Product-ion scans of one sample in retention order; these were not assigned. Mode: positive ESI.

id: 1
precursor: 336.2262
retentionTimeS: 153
peak_list:
  167.1539: 71
  182.1138: 97
  194.1173: 97
  198.1103: 61
  209.1703: 88
  229.0878: 60
  297.1695: 63
  314.2124: 63
  333.1659: 80
  336.2273: 999

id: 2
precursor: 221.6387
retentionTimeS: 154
peak_list:
  77.0415: 34
  84.0813: 76
  107.0488: 999
  121.0640: 49
  130.0653: 41
  133.0901: 30
  153.1003: 32
  162.0250: 40
  206.1178: 280
  219.1251: 30

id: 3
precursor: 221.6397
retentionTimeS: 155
peak_list:
  107.0494: 999
  108.0532: 51
  108.0833: 41
  117.0972: 43
  121.0647: 51
  124.0751: 44
  149.0601: 50
  199.0735: 46
  206.1148: 443
  207.1243: 60

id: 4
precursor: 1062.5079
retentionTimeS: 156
peak_list:
  172.0752: 185
  279.1354: 214
  291.1239: 135
  416.1411: 129
  471.1574: 129
  667.3051: 167
  685.3123: 357
  739.6013: 123
  784.3824: 313
  1062.5154: 999

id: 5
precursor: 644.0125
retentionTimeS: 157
peak_list:
  148.0518: 107
  287.1419: 99
  453.4316: 99
  478.1437: 161
  505.0567: 97
  602.0175: 218
  641.0073: 263
  641.2631: 145
  641.5059: 164
  644.0066: 999

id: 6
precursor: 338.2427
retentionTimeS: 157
peak_list:
  194.0819: 341
  194.1135: 999
  214.0854: 263
  221.1642: 844
  249.9954: 279
  269.9605: 248
  280.1674: 256
  293.1513: 387
  324.0965: 248
  331.2151: 248

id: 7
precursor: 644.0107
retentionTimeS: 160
peak_list:
  102.0558: 106
  209.1156: 79
  236.0422: 74
  351.2008: 74
  419.1322: 79
  440.0840: 67
  602.0270: 104
  641.8371: 72
  642.3530: 69
  644.0056: 999

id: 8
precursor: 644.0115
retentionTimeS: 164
peak_list:
  217.0730: 100
  330.9462: 100
  401.3826: 146
  510.9060: 152
  567.9993: 103
  602.0127: 364
  604.2218: 100
  613.2899: 100
  640.9934: 125
  644.0120: 999

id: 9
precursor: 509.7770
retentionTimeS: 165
peak_list:
  114.0540: 130
  131.0741: 101
  187.1080: 999
  188.1165: 155
  300.1893: 85
  391.0747: 88
  392.2325: 81
  439.1360: 115
  455.2854: 103
  506.7104: 92

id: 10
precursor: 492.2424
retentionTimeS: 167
peak_list:
  84.0842: 151
  86.0982: 213
  104.0436: 172
  129.1023: 136
  173.1246: 356
  201.1218: 225
  362.1317: 125
  379.1607: 593
  451.2716: 151
  492.2425: 999

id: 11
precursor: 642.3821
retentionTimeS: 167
peak_list:
  169.1278: 270
  187.1072: 647
  197.1232: 440
  214.1544: 528
  325.1819: 534
  383.0447: 270
  456.2552: 308
  507.2082: 314
  602.0206: 459
  642.3881: 999

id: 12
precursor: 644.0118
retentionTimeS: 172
peak_list:
  173.0814: 116
  229.1502: 103
  296.8449: 129
  296.9009: 106
  347.0322: 116
  436.0663: 109
  444.7174: 106
  622.4722: 145
  641.0040: 254
  644.0104: 999

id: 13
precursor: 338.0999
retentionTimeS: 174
peak_list:
  98.0609: 824
  116.0698: 799
  165.0355: 774
  197.1228: 774
  265.2947: 999
  270.1134: 724
  295.8597: 999
  315.0359: 899
  329.9702: 724
  336.1738: 824

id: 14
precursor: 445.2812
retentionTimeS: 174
peak_list:
  159.0943: 128
  203.1297: 91
  273.2074: 84
  301.0063: 93
  321.2005: 191
  322.2083: 82
  381.0294: 82
  415.1836: 84
  420.4431: 95
  445.2821: 999

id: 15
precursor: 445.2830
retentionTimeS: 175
peak_list:
  86.0971: 146
  130.0856: 121
  221.1353: 105
  263.1263: 116
  276.2032: 110
  310.2274: 130
  320.1786: 82
  321.2002: 100
  437.2206: 100
  445.2794: 999

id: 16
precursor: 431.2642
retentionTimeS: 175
peak_list:
  93.0716: 129
  159.0932: 173
  168.0996: 129
  212.0956: 173
  280.2111: 119
  287.1454: 135
  306.1714: 129
  307.1870: 464
  308.1942: 146
  431.2657: 999

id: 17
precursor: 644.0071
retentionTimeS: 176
peak_list:
  401.2248: 75
  538.7908: 102
  568.2950: 96
  581.3395: 73
  584.6389: 85
  602.0275: 87
  640.9654: 100
  641.0051: 122
  641.5242: 109
  644.0125: 999

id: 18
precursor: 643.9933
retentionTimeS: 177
peak_list:
  223.1190: 772
  305.1697: 885
  365.7761: 885
  409.0890: 999
  413.0833: 772
  421.1865: 749
  424.8904: 795
  557.5858: 795
  602.0223: 931
  635.2366: 954

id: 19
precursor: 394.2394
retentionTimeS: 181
peak_list:
  120.0838: 124
  129.0987: 87
  211.0981: 95
  212.1078: 101
  229.1543: 134
  271.1187: 999
  272.1216: 221
  328.6862: 178
  350.7280: 115
  385.2402: 99

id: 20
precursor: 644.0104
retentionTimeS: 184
peak_list:
  288.1348: 68
  317.1388: 83
  354.9445: 57
  370.4405: 79
  379.1224: 62
  591.9772: 60
  602.0254: 157
  603.0226: 64
  642.3433: 59
  644.0076: 999

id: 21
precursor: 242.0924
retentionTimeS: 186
peak_list:
  137.0578: 113
  144.0491: 77
  174.0005: 68
  185.0538: 77
  202.0962: 68
  214.0650: 72
  215.0160: 100
  222.0851: 97
  223.0827: 125
  242.0946: 999

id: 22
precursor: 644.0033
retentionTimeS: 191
peak_list:
  367.0929: 96
  412.9001: 99
  542.7786: 111
  559.9343: 99
  587.2562: 144
  636.3745: 117
  640.3447: 123
  641.0116: 294
  641.5079: 180
  644.0129: 999

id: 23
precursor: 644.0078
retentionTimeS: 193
peak_list:
  203.1081: 77
  218.0877: 65
  477.0961: 65
  498.2870: 65
  556.2446: 67
  602.0247: 90
  634.2491: 67
  641.0082: 218
  641.3321: 112
  644.0126: 999

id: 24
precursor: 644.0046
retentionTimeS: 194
peak_list:
  247.0843: 125
  486.1956: 125
  517.2194: 118
  578.9696: 112
  583.7709: 145
  593.0421: 122
  612.2797: 135
  632.8102: 141
  640.9983: 191
  644.0123: 999

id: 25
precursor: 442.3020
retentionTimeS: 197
peak_list:
  180.0992: 333
  201.1157: 186
  213.1252: 229
  320.1710: 999
  320.2024: 191
  349.0034: 197
  399.0694: 251
  411.1780: 197
  424.2881: 246
  425.1757: 229

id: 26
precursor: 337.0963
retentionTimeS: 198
peak_list:
  86.0996: 185
  162.0171: 154
  257.1219: 206
  258.1331: 175
  259.1319: 247
  285.1177: 386
  286.1217: 180
  303.1356: 999
  304.1340: 314
  331.2216: 227

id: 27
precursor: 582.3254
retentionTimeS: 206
peak_list:
  144.0737: 144
  157.0654: 137
  166.0929: 220
  337.1071: 130
  571.3271: 151
  579.3139: 137
  579.3539: 137
  579.7982: 192
  580.3491: 148
  582.3263: 999

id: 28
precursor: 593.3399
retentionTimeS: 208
peak_list:
  89.0574: 112
  120.0816: 135
  133.0903: 222
  134.0892: 107
  343.1632: 999
  344.1667: 167
  423.8004: 112
  467.1531: 100
  489.1804: 130
  591.3234: 478

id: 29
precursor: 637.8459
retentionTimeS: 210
peak_list:
  226.1185: 129
  228.1288: 153
  229.1525: 999
  288.1254: 163
  333.1554: 139
  347.0985: 143
  352.1734: 139
  355.1559: 116
  390.9663: 110
  531.7815: 120

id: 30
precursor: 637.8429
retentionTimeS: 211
peak_list:
  120.0796: 159
  213.1611: 219
  229.1538: 999
  247.1428: 140
  340.1817: 250
  435.1992: 164
  452.2143: 140
  545.3079: 302
  583.3185: 169
  634.3315: 130

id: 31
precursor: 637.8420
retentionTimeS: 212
peak_list:
  120.0774: 88
  133.0848: 86
  180.1020: 88
  185.1636: 134
  210.1194: 88
  229.1535: 999
  333.1611: 97
  545.3078: 290
  583.3126: 380
  594.1935: 113

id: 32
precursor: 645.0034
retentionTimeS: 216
peak_list:
  175.2044: 571
  233.0626: 650
  427.1770: 523
  440.0136: 539
  557.2109: 555
  568.2139: 508
  601.0237: 539
  637.3502: 618
  642.3415: 539
  645.0107: 999

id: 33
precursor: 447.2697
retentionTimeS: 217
peak_list:
  84.0840: 80
  102.0525: 80
  102.0717: 94
  116.0616: 80
  136.0708: 94
  217.9564: 80
  325.1569: 90
  402.1892: 83
  403.1084: 80
  447.2727: 999

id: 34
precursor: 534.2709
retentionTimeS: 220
peak_list:
  411.2200: 153
  412.2264: 112
  429.2360: 416
  430.2303: 124
  447.2421: 450
  465.2541: 259
  483.2559: 190
  511.2593: 999
  512.2581: 168
  529.2745: 113

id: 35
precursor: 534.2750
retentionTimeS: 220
peak_list:
  393.2032: 103
  411.2307: 266
  429.2267: 131
  430.2455: 99
  447.2352: 250
  465.2522: 196
  466.2669: 151
  483.2640: 387
  511.2578: 999
  512.2535: 222

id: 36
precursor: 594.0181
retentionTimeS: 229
peak_list:
  124.0831: 109
  133.0872: 220
  166.0868: 86
  177.1123: 310
  199.1098: 87
  221.1223: 100
  343.1639: 999
  344.1671: 399
  591.3185: 925
  592.3233: 459

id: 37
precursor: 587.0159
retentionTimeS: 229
peak_list:
  102.0730: 98
  126.0740: 115
  228.7980: 115
  250.1341: 112
  289.1504: 93
  343.1647: 999
  344.1720: 98
  427.8957: 104
  467.2412: 93
  524.7900: 106

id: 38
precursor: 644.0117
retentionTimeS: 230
peak_list:
  303.8533: 50
  313.1579: 50
  315.0858: 53
  397.1804: 62
  491.2667: 54
  529.1578: 50
  601.8045: 50
  622.2891: 63
  641.0135: 104
  644.0128: 999

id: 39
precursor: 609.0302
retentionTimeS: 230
peak_list:
  89.0602: 400
  90.0609: 149
  133.0861: 999
  164.1010: 167
  168.1044: 161
  177.0527: 170
  177.1107: 420
  180.0992: 203
  221.1411: 203
  303.1660: 274

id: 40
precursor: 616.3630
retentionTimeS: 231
peak_list:
  243.9408: 679
  245.9402: 839
  246.9201: 432
  247.9292: 703
  287.9460: 913
  288.9301: 489
  290.9259: 559
  331.9512: 436
  393.9711: 670
  540.0079: 999

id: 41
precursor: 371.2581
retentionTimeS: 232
peak_list:
  247.9325: 287
  317.2223: 122
  335.1094: 129
  335.2407: 365
  340.0041: 134
  349.0086: 284
  353.2471: 999
  354.2475: 183
  358.0070: 198
  371.2551: 938

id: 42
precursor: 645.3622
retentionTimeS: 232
peak_list:
  144.0777: 781
  210.1162: 597
  249.1724: 448
  294.3249: 448
  321.1661: 586
  329.1903: 563
  635.0523: 505
  643.2289: 494
  643.6851: 517
  645.3638: 999

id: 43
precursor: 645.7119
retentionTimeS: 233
peak_list:
  133.0832: 146
  164.0789: 89
  180.1010: 89
  243.1087: 110
  277.8113: 112
  398.3151: 92
  458.7555: 94
  486.1333: 112
  613.3531: 94
  644.0145: 999

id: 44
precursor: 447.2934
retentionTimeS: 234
peak_list:
  110.0699: 76
  191.1591: 74
  233.0900: 59
  353.2057: 83
  391.1411: 59
  396.3036: 55
  417.2206: 74
  432.6908: 55
  445.2782: 118
  447.2901: 999

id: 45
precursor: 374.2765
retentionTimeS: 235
peak_list:
  145.1008: 49
  147.1165: 48
  159.1158: 58
  171.1157: 41
  213.1629: 99
  245.1532: 46
  247.1705: 55
  355.2624: 999
  356.2656: 272
  374.2762: 98

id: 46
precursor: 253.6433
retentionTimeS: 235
peak_list:
  177.0887: 195
  190.0845: 140
  203.0980: 137
  219.9629: 144
  221.0741: 140
  224.1264: 999
  229.2869: 150
  233.1332: 137
  242.1315: 486
  251.1418: 308

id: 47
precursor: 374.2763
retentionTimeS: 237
peak_list:
  147.1161: 44
  159.1149: 49
  171.1182: 50
  173.1326: 57
  213.1630: 84
  337.2525: 63
  355.2625: 999
  356.2666: 245
  357.2721: 50
  374.2764: 116

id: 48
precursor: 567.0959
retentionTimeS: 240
peak_list:
  89.0599: 844
  102.0671: 310
  124.0797: 320
  133.0853: 999
  134.0903: 225
  144.0733: 282
  155.0991: 320
  177.1115: 777
  527.1992: 424
  545.2084: 209

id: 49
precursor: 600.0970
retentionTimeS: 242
peak_list:
  80.0556: 209
  87.0480: 185
  89.0599: 451
  133.0841: 999
  144.0778: 532
  146.0873: 202
  166.0906: 195
  168.1087: 303
  177.1111: 673
  199.1254: 195

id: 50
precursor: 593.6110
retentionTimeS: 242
peak_list:
  89.0611: 209
  133.0850: 409
  146.0941: 217
  177.1118: 596
  343.1625: 818
  344.1656: 431
  465.2255: 247
  467.2407: 252
  529.2174: 258
  591.3163: 999

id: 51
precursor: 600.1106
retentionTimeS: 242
peak_list:
  87.0455: 180
  89.0601: 416
  102.0708: 213
  124.0816: 312
  133.0860: 999
  146.0910: 254
  155.0997: 148
  177.1124: 353
  188.1022: 176
  221.1377: 304

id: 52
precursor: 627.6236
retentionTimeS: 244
peak_list:
  87.0453: 185
  89.0610: 300
  133.0840: 440
  168.1064: 198
  177.1103: 418
  199.1247: 198
  221.1387: 230
  622.0272: 172
  624.0345: 999
  625.0335: 230

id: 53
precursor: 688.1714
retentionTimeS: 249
peak_list:
  89.0613: 586
  102.0666: 439
  124.0817: 324
  133.0859: 919
  146.0988: 203
  155.0999: 504
  168.1058: 253
  177.1137: 999
  265.1591: 203
  590.1293: 192

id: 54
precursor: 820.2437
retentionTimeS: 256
peak_list:
  89.0609: 531
  102.0690: 148
  117.0901: 162
  133.0841: 999
  166.0868: 140
  177.1112: 503
  199.1268: 312
  221.1368: 416
  265.1641: 203
  309.1920: 150

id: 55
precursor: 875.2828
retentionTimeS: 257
peak_list:
  89.0597: 646
  117.0889: 229
  124.0806: 242
  131.0700: 198
  133.0854: 999
  146.0943: 296
  177.1112: 577
  199.1239: 208
  221.1370: 443
  265.1631: 279

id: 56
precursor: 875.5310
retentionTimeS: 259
peak_list:
  89.0597: 848
  124.0786: 154
  133.0851: 999
  177.1115: 540
  199.1241: 131
  221.1371: 195
  265.1575: 151
  287.1768: 218
  327.2044: 141
  740.6201: 125

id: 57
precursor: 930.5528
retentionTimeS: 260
peak_list:
  89.0594: 999
  131.0684: 155
  133.0834: 900
  146.0889: 232
  177.1161: 337
  221.1351: 463
  243.1512: 331
  265.1633: 318
  673.4608: 159
  688.2538: 146

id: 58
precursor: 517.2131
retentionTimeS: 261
peak_list:
  80.0553: 155
  87.0410: 157
  89.0582: 541
  124.0790: 539
  133.0841: 541
  142.9360: 999
  177.1080: 665
  262.1183: 138
  515.2711: 129
  517.2153: 603

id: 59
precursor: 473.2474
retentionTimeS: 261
peak_list:
  80.0535: 91
  89.0593: 136
  133.0812: 143
  177.1135: 117
  215.1742: 52
  275.1949: 69
  357.2752: 999
  358.2766: 306
  375.2899: 102
  471.3186: 55

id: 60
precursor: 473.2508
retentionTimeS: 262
peak_list:
  80.0556: 47
  163.1457: 93
  175.1466: 110
  195.1319: 60
  275.2013: 114
  289.2090: 97
  357.2741: 999
  358.2788: 427
  375.2834: 125
  376.2875: 54

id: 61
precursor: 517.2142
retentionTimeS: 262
peak_list:
  80.0543: 226
  89.0587: 683
  102.0666: 385
  111.0716: 148
  124.0807: 453
  133.0839: 720
  142.9373: 999
  146.0936: 197
  177.1104: 424
  517.2169: 500

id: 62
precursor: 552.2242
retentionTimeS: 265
peak_list:
  89.0586: 218
  102.0671: 176
  124.0796: 160
  133.0847: 261
  177.1118: 163
  413.2318: 287
  493.1871: 176
  511.2018: 317
  529.2101: 999
  530.2095: 231

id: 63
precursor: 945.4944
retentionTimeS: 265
peak_list:
  175.1424: 43
  247.1682: 100
  275.1945: 40
  357.2749: 999
  358.2778: 289
  359.2845: 46
  731.5527: 34
  811.5157: 32
  830.5272: 58
  945.4899: 39

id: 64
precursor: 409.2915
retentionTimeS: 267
peak_list:
  131.0823: 96
  147.1189: 144
  161.1211: 96
  181.1211: 129
  337.2555: 126
  355.2586: 999
  356.2634: 236
  373.2664: 465
  374.2716: 167
  391.2815: 155

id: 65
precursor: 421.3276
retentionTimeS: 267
peak_list:
  119.0805: 85
  185.1290: 135
  215.1805: 90
  241.1960: 139
  253.1919: 173
  349.2891: 125
  385.3051: 999
  386.3086: 399
  403.3163: 506
  404.3171: 103

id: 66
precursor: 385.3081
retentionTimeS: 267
peak_list:
  95.0856: 135
  135.1134: 160
  145.1010: 214
  159.1156: 129
  169.1040: 115
  188.1484: 98
  227.1795: 113
  367.2966: 98
  383.3349: 208
  385.3073: 999

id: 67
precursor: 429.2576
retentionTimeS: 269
peak_list:
  190.1157: 113
  199.0300: 113
  211.9843: 130
  240.1078: 106
  295.8968: 106
  323.9064: 106
  368.1616: 120
  404.9753: 110
  416.8332: 106
  429.2579: 999

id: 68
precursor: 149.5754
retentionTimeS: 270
peak_list:
  88.9947: 889
  105.0377: 999
  113.9632: 666
  125.9408: 778

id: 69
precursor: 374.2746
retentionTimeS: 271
peak_list:
  119.0850: 63
  185.1321: 72
  199.1447: 53
  213.1599: 84
  239.1772: 91
  245.1507: 73
  337.2496: 53
  355.2607: 999
  356.2632: 190
  374.2717: 91

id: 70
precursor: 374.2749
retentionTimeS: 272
peak_list:
  145.1002: 59
  159.1159: 59
  199.1461: 61
  213.1616: 76
  239.1780: 107
  245.1517: 97
  254.1999: 66
  355.2608: 999
  356.2638: 305
  374.2748: 100

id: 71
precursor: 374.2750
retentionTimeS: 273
peak_list:
  145.1010: 59
  159.1160: 68
  199.1477: 63
  213.1629: 78
  239.1780: 93
  245.1529: 80
  254.2019: 66
  355.2612: 999
  356.2649: 310
  374.2769: 115

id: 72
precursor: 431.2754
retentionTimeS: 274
peak_list:
  185.1303: 30
  251.1936: 26
  355.2578: 106
  355.3152: 33
  357.2627: 26
  391.1742: 27
  399.2059: 29
  429.2254: 36
  429.3000: 36
  431.2739: 999

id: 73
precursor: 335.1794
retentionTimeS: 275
peak_list:
  117.8982: 95
  119.9934: 107
  130.0885: 95
  150.0619: 107
  213.1286: 95
  257.1046: 140
  297.1121: 129
  312.1374: 110
  325.1279: 107
  335.1779: 999

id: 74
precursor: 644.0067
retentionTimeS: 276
peak_list:
  89.0604: 115
  133.0820: 199
  177.1214: 166
  193.1139: 109
  217.0599: 112
  338.9298: 115
  582.3046: 112
  637.8852: 122
  641.0051: 135
  644.0093: 999

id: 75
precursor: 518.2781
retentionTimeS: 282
peak_list:
  401.3381: 310
  413.2368: 222
  431.2486: 412
  432.2538: 266
  449.2571: 237
  450.2612: 278
  463.2835: 482
  467.2668: 999
  468.2758: 380
  495.2550: 672

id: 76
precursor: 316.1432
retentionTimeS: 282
peak_list:
  84.0968: 80
  133.9736: 93
  135.1232: 93
  141.9514: 145
  149.0605: 999
  159.0793: 90
  180.0961: 148
  251.0978: 102
  258.0657: 118
  290.7343: 87

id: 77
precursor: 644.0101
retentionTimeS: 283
peak_list:
  89.0567: 221
  124.0797: 187
  146.0933: 180
  199.1573: 138
  204.0985: 114
  358.7116: 200
  394.6949: 124
  427.2041: 118
  585.1904: 118
  644.0112: 999

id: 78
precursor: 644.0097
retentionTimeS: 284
peak_list:
  130.0651: 102
  177.1081: 110
  463.6921: 95
  466.2347: 115
  518.7291: 110
  599.9783: 95
  639.4703: 95
  641.0150: 97
  642.0099: 123
  644.0161: 999

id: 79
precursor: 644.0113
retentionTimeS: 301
peak_list:
  99.0661: 82
  158.9986: 82
  166.0896: 91
  186.0898: 93
  225.9862: 91
  517.4700: 99
  537.2250: 96
  601.6882: 91
  625.7005: 85
  644.0110: 999

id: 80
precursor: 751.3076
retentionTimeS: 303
peak_list:
  156.9785: 85
  184.0735: 107
  218.2486: 97
  337.1063: 81
  376.0224: 75
  437.1930: 999
  438.2029: 205
  634.3730: 79
  686.1320: 93
  748.6110: 83

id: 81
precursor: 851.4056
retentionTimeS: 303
peak_list:
  144.0368: 92
  253.1266: 86
  316.1435: 121
  437.1949: 999
  438.2054: 127
  439.2008: 170
  570.9655: 109
  631.8861: 86
  725.6152: 95
  781.5335: 127

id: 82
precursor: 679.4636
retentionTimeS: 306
peak_list:
  133.0867: 111
  164.0472: 47
  177.1065: 75
  209.9823: 57
  358.8503: 67
  510.6021: 50
  632.0287: 52
  658.7455: 63
  677.3456: 50
  679.4637: 999

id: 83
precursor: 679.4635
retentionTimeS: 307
peak_list:
  136.0127: 17
  322.6507: 19
  337.1034: 22
  389.9694: 17
  486.2757: 18
  538.8471: 16
  553.0432: 19
  595.0864: 16
  656.0888: 17
  679.4609: 999

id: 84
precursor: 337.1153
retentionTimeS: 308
peak_list:
  90.9810: 673
  93.0695: 653
  183.0263: 999
  207.0907: 897
  259.0629: 591
  265.1854: 693
  275.9352: 917
  277.1776: 632
  294.0854: 857
  331.2194: 734

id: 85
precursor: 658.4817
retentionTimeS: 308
peak_list:
  99.0848: 137
  117.0909: 790
  135.1043: 109
  175.1306: 999
  233.1743: 327
  234.1798: 113
  291.2161: 111
  345.2344: 107
  434.2494: 87
  658.4745: 153

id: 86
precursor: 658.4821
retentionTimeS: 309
peak_list:
  87.0437: 99
  117.0910: 999
  141.0166: 101
  146.1033: 104
  175.1316: 610
  233.1763: 197
  236.1320: 91
  251.1854: 99
  460.5642: 96
  532.1113: 96

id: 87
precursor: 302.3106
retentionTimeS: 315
peak_list:
  85.0300: 438
  86.9928: 491
  106.0853: 999
  141.0022: 491
  192.0002: 438
  200.0254: 561
  234.9408: 403
  236.1776: 648
  256.0454: 473
  288.8587: 438

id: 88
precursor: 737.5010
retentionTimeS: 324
peak_list:
  184.0749: 31
  320.9373: 25
  356.9919: 23
  514.9622: 21
  538.2997: 21
  542.5826: 21
  591.3117: 22
  642.3636: 21
  674.9648: 21
  737.5015: 999

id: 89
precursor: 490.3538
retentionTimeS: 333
peak_list:
  131.0875: 95
  232.9188: 101
  242.2863: 118
  400.8443: 107
  437.1932: 161
  439.1831: 98
  455.3091: 158
  475.4383: 115
  488.2110: 98
  490.3501: 999

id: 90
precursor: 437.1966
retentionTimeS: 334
peak_list:
  101.0581: 53
  216.0647: 60
  268.2632: 147
  299.2553: 999
  299.7122: 57
  300.2660: 60
  379.2273: 96
  422.2736: 81
  434.7659: 53
  437.1908: 125

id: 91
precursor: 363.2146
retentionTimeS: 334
peak_list:
  83.0825: 98
  85.0839: 92
  161.9544: 89
  167.0994: 82
  236.1881: 116
  254.0568: 86
  307.1544: 79
  341.0731: 79
  355.2497: 107
  363.2130: 999

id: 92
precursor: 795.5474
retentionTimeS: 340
peak_list:
  152.9801: 22
  181.0948: 21
  184.0746: 25
  311.1925: 28
  422.6645: 23
  427.1652: 23
  671.3594: 21
  729.7087: 21
  793.3247: 28
  795.5467: 999

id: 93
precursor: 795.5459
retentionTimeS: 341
peak_list:
  126.0271: 21
  171.0881: 22
  184.0759: 40
  341.0155: 24
  343.1848: 22
  568.5407: 20
  734.0871: 27
  791.6077: 20
  793.5361: 27
  795.5441: 999

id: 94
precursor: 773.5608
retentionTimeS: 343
peak_list:
  86.0384: 111
  89.0637: 91
  117.0897: 396
  141.0951: 94
  175.1346: 236
  184.0749: 999
  291.2149: 114
  426.3208: 88
  649.2427: 88
  773.5671: 151

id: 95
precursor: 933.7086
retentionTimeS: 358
peak_list:
  261.1000: 86
  319.1951: 75
  337.2060: 472
  338.2074: 79
  355.2161: 999
  356.2195: 146
  373.2275: 87
  635.4575: 988
  636.4617: 401
  637.4626: 99

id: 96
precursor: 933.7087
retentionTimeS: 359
peak_list:
  261.0988: 67
  319.1949: 72
  337.2035: 529
  338.2057: 97
  343.2230: 73
  355.2164: 973
  356.2180: 155
  373.2281: 147
  635.4550: 999
  636.4620: 435

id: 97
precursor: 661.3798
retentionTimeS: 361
peak_list:
  156.9824: 70
  229.1512: 109
  326.9874: 79
  327.1985: 58
  348.3014: 55
  489.2750: 62
  607.6979: 90
  657.0844: 68
  659.2424: 66
  661.3791: 999

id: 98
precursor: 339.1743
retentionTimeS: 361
peak_list:
  140.9841: 56
  147.0260: 68
  178.0352: 62
  184.0620: 68
  239.1578: 66
  271.9844: 56
  308.1322: 64
  337.1032: 999
  337.2235: 66
  339.1760: 200

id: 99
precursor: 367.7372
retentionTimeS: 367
peak_list:
  154.9403: 95
  257.1432: 128
  258.1471: 89
  268.1246: 91
  275.1541: 999
  277.1547: 194
  286.1675: 111
  293.1635: 284
  297.1695: 136
  366.1421: 150

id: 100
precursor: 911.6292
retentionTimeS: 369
peak_list:
  225.0147: 57
  226.9613: 71
  297.0649: 55
  486.0487: 57
  518.3124: 69
  554.0986: 57
  577.2007: 55
  803.4591: 57
  888.6558: 82
  911.6325: 999

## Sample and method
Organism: Homo sapiens
Instrument: impact
Preparation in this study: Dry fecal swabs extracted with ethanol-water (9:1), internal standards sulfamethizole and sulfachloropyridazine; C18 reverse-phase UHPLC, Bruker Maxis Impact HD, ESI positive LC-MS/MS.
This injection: material: feces; time: day 6; extract: ethanol-water (9:1); method: C18 reverse phase, ESI positive, Maxis Impact HD; clinical group: healthy
Data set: Malawi Legume Study
Tags: Stool, metabolomics
Accession: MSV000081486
